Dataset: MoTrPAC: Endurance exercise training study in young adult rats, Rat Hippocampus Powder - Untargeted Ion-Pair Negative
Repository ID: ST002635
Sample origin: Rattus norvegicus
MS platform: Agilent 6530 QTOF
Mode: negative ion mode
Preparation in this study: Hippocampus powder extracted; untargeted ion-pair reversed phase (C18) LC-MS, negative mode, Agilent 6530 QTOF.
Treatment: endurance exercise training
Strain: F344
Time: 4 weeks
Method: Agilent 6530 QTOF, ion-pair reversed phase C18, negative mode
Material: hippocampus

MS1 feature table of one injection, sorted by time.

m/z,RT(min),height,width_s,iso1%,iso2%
552.342,15.63,3.0e3,7,42,-
130.944,15.63,2.3e3,10,-,-
523.326,15.63,1.8e3,6,-,-
873.502,15.63,1.8e3,7,70,-
699.385,15.63,1.4e3,10,-,-
812.582,15.63,1.1e3,9,-,-
1124.679,15.64,4.3e3,12,57,31
1080.653,15.64,3.0e3,11,52,-
947.588,15.64,2.9e3,5,59,37
803.212,15.64,2.7e3,7,26,-
1165.730,15.64,2.1e3,14,-,-
572.334,15.64,1.9e3,9,32,-
1036.627,15.64,1.8e3,12,-,-
636.361,15.64,1.7e3,9,-,-
1117.542,15.64,1.6e3,6,57,-
870.548,15.64,1.5e3,7,-,-
1121.703,15.64,1.2e3,15,82,-
887.187,15.66,4.6e3,9,41,-
605.454,15.66,3.9e3,6,57,-
925.605,15.66,3.5e3,6,57,-
361.236,15.66,3.1e3,6,30,-
629.281,15.66,2.5e3,8,40,-
1032.569,15.66,2.2e3,5,36,-
589.390,15.66,1.8e3,7,-,-
495.301,15.66,1.3e3,33,-,-
571.338,15.68,3.4e3,10,-,-
568.357,15.68,3.2e3,13,-,-
1142.120,15.68,2.3e3,9,-,-
711.285,15.68,1.6e3,10,-,-
992.595,15.68,1.5e3,13,-,-
241.217,15.68,1.4e3,6,-,-
866.577,15.68,1.2e3,9,-,-
416.283,15.68,1.1e3,5,-,-
972.164,15.69,4.0e3,9,37,-
564.366,15.69,2.9e3,9,41,-
1057.141,15.69,2.8e3,10,41,17
364.211,15.69,2.8e3,7,-,-
998.168,15.69,1.7e3,6,-,-
869.557,15.69,1.7e3,15,-,-
567.344,15.71,5.0e3,9,-,-
634.338,15.71,2.3e3,8,-,-
714.260,15.71,1.6e3,9,-,-
754.458,15.71,1.4e3,5,-,-
992.605,15.71,1.2e3,8,61,-
626.347,15.73,1.7e3,5,-,-
132.923,15.73,1.2e3,18,-,-
842.499,15.73,1.1e3,14,-,-
710.432,15.74,2.4e3,8,47,-
565.286,15.74,1.6e3,6,-,-
480.310,15.76,4.8e3,7,27,-
627.433,15.76,2.7e3,8,34,-
666.406,15.76,2.2e3,9,-,-
622.380,15.76,2.2e3,8,-,-
578.355,15.76,1.3e3,9,-,-
798.275,15.76,1.1e3,10,-,-
550.336,15.76,1.1e3,7,-,-
543.341,15.78,5.3e3,9,34,-
805.440,15.78,3.4e3,5,74,27
925.262,15.78,2.4e3,9,-,-
505.349,15.78,1.4e3,5,-,-
974.384,15.78,1.1e3,6,-,-
755.308,15.79,3.8e3,5,-,-
840.284,15.79,3.7e3,8,-,-
952.402,15.79,3.2e3,7,56,26
664.381,15.79,1.5e3,8,-,-
655.405,15.79,1.2e3,7,-,-
540.366,15.81,3.6e3,8,-,-
415.307,15.81,3.1e3,6,44,-
401.899,15.81,2.5e3,12,-,-
486.877,15.81,2.4e3,15,-,-
868.566,15.81,1.3e3,23,-,-
667.406,15.81,1.2e3,5,-,-
911.764,15.83,4.9e3,16,-,-
741.809,15.83,4.8e3,19,-,-
465.320,15.83,2.0e3,10,-,-
548.343,15.83,1.3e3,8,-,-
494.305,15.84,2.6e3,8,-,-
549.352,15.84,1.1e3,5,-,-
1081.718,15.86,4.5e3,16,-,-
569.358,15.86,4.3e3,10,45,-
329.249,15.86,3.5e3,7,21,-
1032.367,15.86,2.8e3,7,42,-
390.309,15.86,1.7e3,16,-,-
907.532,15.86,1.3e3,16,-,-
1038.018,15.86,1.2e3,16,-,-
681.333,15.86,1.1e3,8,-,-
1166.697,15.88,4.3e3,14,-,-
755.447,15.88,3.2e3,7,32,-
596.357,15.88,2.9e3,9,44,-
433.333,15.88,2.8e3,6,40,-
611.372,15.88,2.3e3,10,44,-
826.787,15.89,5.4e3,17,-,-
566.382,15.89,2.5e3,11,40,-
692.448,15.89,2.0e3,10,34,-
506.326,15.89,1.2e3,7,-,-
877.498,15.89,1.2e3,7,63,-
996.741,15.91,4.8e3,15,-,-
656.831,15.91,4.5e3,16,-,-
715.416,15.91,2.8e3,12,53,-
610.371,15.91,1.9e3,7,-,-
1122.997,15.91,1.3e3,18,-,-
390.225,15.91,1.2e3,6,-,-
496.312,15.91,1.2e3,18,-,-
886.564,15.91,1.1e3,9,-,-
305.249,15.93,3.1e3,7,21,-
701.401,15.93,1.6e3,9,52,-
574.336,15.93,1.5e3,7,-,-
712.439,15.93,1.5e3,9,-,-
283.263,15.93,1.4e3,6,-,-
824.602,15.93,1.4e3,19,-,-
446.349,15.93,1.2e3,6,-,-
554.006,15.93,1.1e3,19,-,-
1058.381,15.93,1.1e3,6,-,-
820.219,15.94,5.6e3,5,31,-
905.197,15.94,5.0e3,5,22,-
1194.714,15.94,3.7e3,11,78,29
990.174,15.94,3.2e3,7,-,-
1075.152,15.94,2.8e3,6,-,-
1012.186,15.94,1.5e3,6,-,-
437.269,15.94,1.4e3,10,-,-
499.364,15.94,1.3e3,13,-,-
1191.743,15.94,1.3e3,10,103,-
562.312,15.96,5.2e3,7,35,-
562.358,15.96,4.2e3,6,29,-
1147.719,15.96,2.5e3,8,69,40
552.352,15.96,2.4e3,10,-,-
415.308,15.96,2.1e3,6,-,-
1160.129,15.96,1.9e3,7,-,-
500.264,15.96,1.1e3,11,-,-
1103.694,15.98,4.4e3,7,53,-
1173.628,15.98,2.1e3,6,52,-
283.264,15.98,1.5e3,13,-,-
644.320,15.98,1.4e3,7,-,-
805.631,15.98,1.2e3,7,-,-
790.585,15.98,1.1e3,33,-,-
434.221,15.98,1.1e3,5,-,-
835.547,15.98,1.1e3,7,79,-
1003.673,15.99,4.6e3,6,49,28
647.293,15.99,1.9e3,7,-,-
1105.730,15.99,1.9e3,7,-,-
1154.726,15.99,1.6e3,7,88,-
613.444,15.99,1.4e3,8,-,-
718.437,15.99,1.2e3,8,-,-
1095.217,16.01,6.0e3,11,31,17
1066.675,16.01,5.0e3,7,53,22
1193.694,16.01,4.2e3,8,-,-
1020.624,16.01,3.4e3,7,23,-
752.333,16.01,3.2e3,8,47,-
508.340,16.01,2.4e3,9,29,-
749.358,16.01,2.3e3,9,48,-
746.384,16.01,1.6e3,7,46,-
834.335,16.01,1.2e3,9,-,-
927.268,16.01,1.2e3,11,-,-
1022.648,16.03,5.7e3,8,57,22
501.244,16.03,2.8e3,8,-,-
976.598,16.03,2.7e3,9,-,-
1167.835,16.03,2.5e3,6,79,28
1181.198,16.03,1.4e3,14,-,-
863.576,16.04,4.2e3,7,51,34
860.600,16.04,4.1e3,7,52,18
618.433,16.04,3.5e3,6,39,-
504.217,16.04,3.1e3,8,-,-
811.676,16.04,2.7e3,5,61,-
506.327,16.04,2.0e3,8,34,-
837.311,16.04,1.9e3,9,50,-
586.531,16.04,1.6e3,9,-,-
589.196,16.04,1.5e3,9,-,-
948.555,16.04,1.3e3,9,62,-
1056.820,16.04,1.3e3,3,-,-
510.166,16.04,1.2e3,8,-,-
893.680,16.04,1.2e3,5,-,-
615.458,16.06,5.8e3,6,46,-
1079.782,16.06,4.4e3,6,60,-
976.647,16.06,4.3e3,6,42,-
1123.807,16.06,3.9e3,6,67,28
425.188,16.06,3.2e3,7,19,-
507.192,16.06,2.3e3,7,31,-
588.365,16.06,1.9e3,11,-,-
586.220,16.06,1.9e3,7,-,-
945.579,16.06,1.8e3,6,50,35
1171.866,16.06,1.5e3,6,76,-
437.145,16.06,1.5e3,8,-,-
697.462,16.06,1.5e3,6,-,-
63.993,16.06,1.4e3,13,-,-
1180.194,16.08,3.7e3,12,-,-
1035.754,16.08,2.9e3,6,61,-
1127.839,16.08,2.0e3,6,98,-
630.383,16.08,1.7e3,8,-,-
1132.686,16.09,3.5e3,7,53,-
1083.812,16.09,2.9e3,5,58,-
991.730,16.09,2.3e3,5,-,-
1129.709,16.09,2.1e3,7,61,-
1176.711,16.09,2.1e3,9,80,-
696.344,16.09,1.6e3,8,-,-
1088.657,16.11,5.0e3,9,59,31
1085.682,16.11,3.2e3,7,58,-
798.489,16.11,3.0e3,6,-,-
1092.688,16.11,2.8e3,7,56,-
1039.787,16.11,2.6e3,5,52,26
1090.713,16.11,1.5e3,8,-,-
510.329,16.11,1.3e3,6,-,-
608.392,16.13,4.8e3,9,34,-
751.486,16.13,3.5e3,8,63,23
995.761,16.13,1.7e3,5,-,-
1136.715,16.13,1.5e3,6,82,-
1133.704,16.13,1.5e3,12,79,-
846.544,16.14,5.8e3,9,60,25
1041.656,16.14,4.1e3,9,80,-
609.484,16.14,1.6e3,4,-,-
641.474,16.14,1.3e3,9,-,-
866.301,16.14,1.2e3,14,-,-
804.613,16.16,5.7e3,8,59,-
997.632,16.16,5.5e3,8,54,23
1048.664,16.16,4.2e3,8,56,15
1045.682,16.16,3.5e3,7,-,-
732.457,16.16,2.7e3,8,54,-
802.518,16.16,2.4e3,7,-,-
644.449,16.16,1.6e3,4,-,-
707.458,16.16,1.6e3,8,-,-
1061.771,16.16,1.3e3,5,-,-
1065.804,16.16,1.2e3,6,-,-
386.327,16.16,1.1e3,7,-,-
1004.638,16.18,5.5e3,7,64,28
635.502,16.18,3.8e3,6,-,-
1002.656,16.18,3.2e3,6,29,-
636.505,16.18,3.1e3,6,43,-
416.242,16.18,3.1e3,7,-,-
413.267,16.18,3.1e3,7,-,-
670.463,16.18,3.0e3,8,44,20
669.459,16.18,2.8e3,7,-,-
611.544,16.18,2.1e3,8,59,-
527.259,16.18,2.0e3,9,-,-
949.879,16.18,1.7e3,7,69,-
1021.776,16.18,1.6e3,7,50,-
612.236,16.18,1.4e3,13,-,-
446.349,16.18,1.3e3,9,-,-
495.298,16.18,1.2e3,8,-,-
854.625,16.18,1.2e3,7,-,-
1175.839,16.18,1.1e3,5,71,-
445.255,16.19,5.7e3,8,31,-
667.487,16.19,4.3e3,5,-,-
451.204,16.19,3.2e3,7,-,-
463.161,16.19,2.2e3,6,-,-
533.208,16.19,1.8e3,7,-,-
889.724,16.19,1.6e3,7,64,-
771.477,16.19,1.1e3,13,55,-
957.632,16.21,5.9e3,7,61,25
711.492,16.21,3.8e3,8,62,-
530.234,16.21,2.8e3,8,-,-
728.641,16.21,1.2e3,9,-,-
868.533,16.23,4.5e3,8,-,-
824.600,16.23,1.2e3,10,-,-
865.555,16.24,5.8e3,8,41,19
821.530,16.24,3.9e3,7,60,25
806.620,16.24,1.5e3,10,-,-
872.560,16.26,5.1e3,8,49,-
719.248,16.26,3.2e3,9,44,-
667.478,16.26,1.7e3,4,-,-
1144.134,16.26,1.3e3,11,-,-
549.293,16.28,6.0e3,8,29,-
634.270,16.28,3.7e3,8,35,-
804.226,16.28,3.7e3,7,23,-
828.533,16.28,2.6e3,8,59,-
777.501,16.28,2.4e3,9,48,-
889.204,16.28,2.2e3,7,30,-
824.498,16.28,1.9e3,9,45,-
824.608,16.28,1.2e3,10,-,-
662.351,16.29,2.2e3,5,31,-
546.316,16.29,2.1e3,9,-,-
1059.160,16.29,1.9e3,6,-,-
974.181,16.29,1.6e3,9,64,-
435.289,16.29,1.3e3,6,-,-
868.063,16.29,1.2e3,26,-,-
781.533,16.31,5.7e3,7,49,-
418.300,16.31,1.4e3,7,-,-
953.042,16.31,1.2e3,54,-,-
737.506,16.34,2.8e3,7,50,-
629.448,16.34,1.6e3,6,-,-
405.268,16.36,5.7e3,6,22,15
569.359,16.36,1.6e3,9,-,-
933.540,16.36,1.1e3,13,-,-
656.832,16.38,4.4e3,30,-,-
693.479,16.38,1.5e3,6,55,-
529.293,16.38,1.5e3,6,-,-
490.333,16.38,1.3e3,9,-,-
669.469,16.38,1.2e3,5,-,-
444.316,16.39,2.8e3,7,27,-
491.326,16.39,1.6e3,9,-,-
492.320,16.39,1.5e3,16,-,-
443.247,16.39,1.3e3,11,-,-
1049.011,16.39,1.1e3,7,127,-
445.367,16.39,1.1e3,8,-,-
996.742,16.41,5.3e3,23,-,-
506.243,16.41,1.4e3,9,-,-
741.810,16.43,5.3e3,33,-,-
826.787,16.44,5.5e3,24,-,-
1081.719,16.44,5.2e3,24,-,-
433.332,16.44,1.7e3,6,-,-
1038.018,16.44,1.3e3,34,-,-
571.854,16.46,3.7e3,36,-,-
316.921,16.46,2.4e3,13,-,-
467.287,16.46,1.2e3,13,-,-
1166.697,16.48,4.8e3,21,-,-
486.876,16.48,2.4e3,37,-,-
307.264,16.48,1.7e3,10,-,-
1122.995,16.48,1.6e3,13,-,-
861.504,16.49,2.4e3,7,-,-
886.567,16.49,1.3e3,21,-,-
880.519,16.49,1.3e3,15,-,-
1115.502,16.51,2.7e3,9,101,-
269.249,16.51,2.3e3,7,-,-
911.764,16.53,5.2e3,28,-,-
1104.032,16.53,1.1e3,6,93,-
1083.025,16.54,4.6e3,9,98,-
1094.017,16.54,2.3e3,6,87,-
231.943,16.54,1.5e3,17,-,-
1157.989,16.54,1.5e3,8,101,-
884.618,16.54,1.2e3,7,-,-
778.572,16.58,1.2e3,24,-,-
748.486,16.59,1.3e3,11,73,-
876.555,16.61,1.8e3,40,-,-
459.327,16.61,1.5e3,10,-,-
793.536,16.62,3.7e3,13,-,-
572.311,16.64,1.6e3,11,-,-
961.530,16.64,1.4e3,20,-,-
929.112,16.64,1.2e3,48,-,-
474.978,16.67,1.4e3,9,-,-
822.601,16.69,2.8e3,8,-,-
768.522,16.71,1.4e3,16,-,-
417.323,16.72,4.1e3,8,25,-
130.944,16.72,1.5e3,7,-,-
415.323,16.76,3.5e3,8,32,-
590.391,16.76,1.6e3,9,-,-
820.554,16.77,1.6e3,23,-,-
477.952,16.77,1.2e3,9,-,-
551.031,16.77,1.1e3,24,-,-
399.324,16.77,1.1e3,18,-,-
458.330,16.79,2.2e3,9,-,-
545.283,16.79,1.2e3,16,-,-
819.630,16.82,1.2e3,11,-,-
793.544,16.84,3.8e3,12,-,-
1090.674,16.84,1.4e3,9,54,-
1083.527,16.86,2.4e3,9,-,-
1062.521,16.86,1.5e3,14,-,-
1046.647,16.87,1.6e3,10,65,-
999.647,16.89,1.7e3,12,-,-
878.512,16.89,1.2e3,31,-,-
746.611,16.89,1.2e3,11,-,-
1002.624,16.91,2.2e3,9,-,-
484.277,16.91,1.7e3,14,43,-
812.589,16.91,1.7e3,12,-,-
1083.025,16.91,1.5e3,13,-,-
1050.679,16.91,1.4e3,6,-,-
1043.670,16.91,1.2e3,8,58,-
743.635,16.91,1.1e3,11,-,-
1054.230,16.92,1.3e3,6,-,-
904.468,16.92,1.3e3,8,-,-
613.384,16.92,1.2e3,11,-,-
1019.508,16.92,1.2e3,10,-,-
734.619,16.92,1.2e3,16,-,-
484.400,16.94,1.9e3,8,-,-
914.571,16.94,1.7e3,12,-,-
1003.671,16.94,1.3e3,8,-,-
1006.654,16.94,1.1e3,8,-,-
544.422,16.96,4.2e3,6,35,-
1018.011,16.96,3.2e3,8,117,-
819.569,16.96,2.5e3,26,-,-
955.631,16.96,1.9e3,9,-,-
903.465,16.96,1.6e3,9,109,-
743.645,16.96,1.3e3,16,-,-
814.559,16.96,1.2e3,9,-,-
911.596,16.97,1.7e3,8,-,-
1019.016,16.97,1.7e3,11,-,-
959.641,16.99,2.0e3,7,48,-
768.674,16.99,1.9e3,7,57,-
962.622,16.99,1.6e3,8,47,-
639.400,16.99,1.4e3,13,49,-
704.580,16.99,1.4e3,17,-,-
636.424,16.99,1.2e3,15,-,-
532.249,17.01,5.2e3,10,25,-
425.276,17.01,3.9e3,11,43,30
613.559,17.01,3.9e3,10,48,-
465.175,17.01,2.5e3,10,27,58
614.251,17.01,2.1e3,9,-,-
359.295,17.01,2.0e3,9,-,-
507.280,17.01,1.7e3,12,-,-
611.277,17.01,1.6e3,11,-,-
796.555,17.01,1.4e3,18,-,-
850.529,17.01,1.4e3,26,-,-
873.776,17.01,1.3e3,8,-,-
617.225,17.01,1.3e3,13,-,-
955.904,17.01,1.3e3,10,-,-
529.273,17.02,3.9e3,12,31,-
895.771,17.02,3.4e3,7,69,-
535.223,17.02,3.2e3,10,-,-
652.504,17.02,2.3e3,10,62,31
915.619,17.02,2.1e3,9,-,-
753.524,17.02,2.1e3,7,45,-
731.534,17.02,1.5e3,10,56,-
918.601,17.02,1.4e3,13,56,-
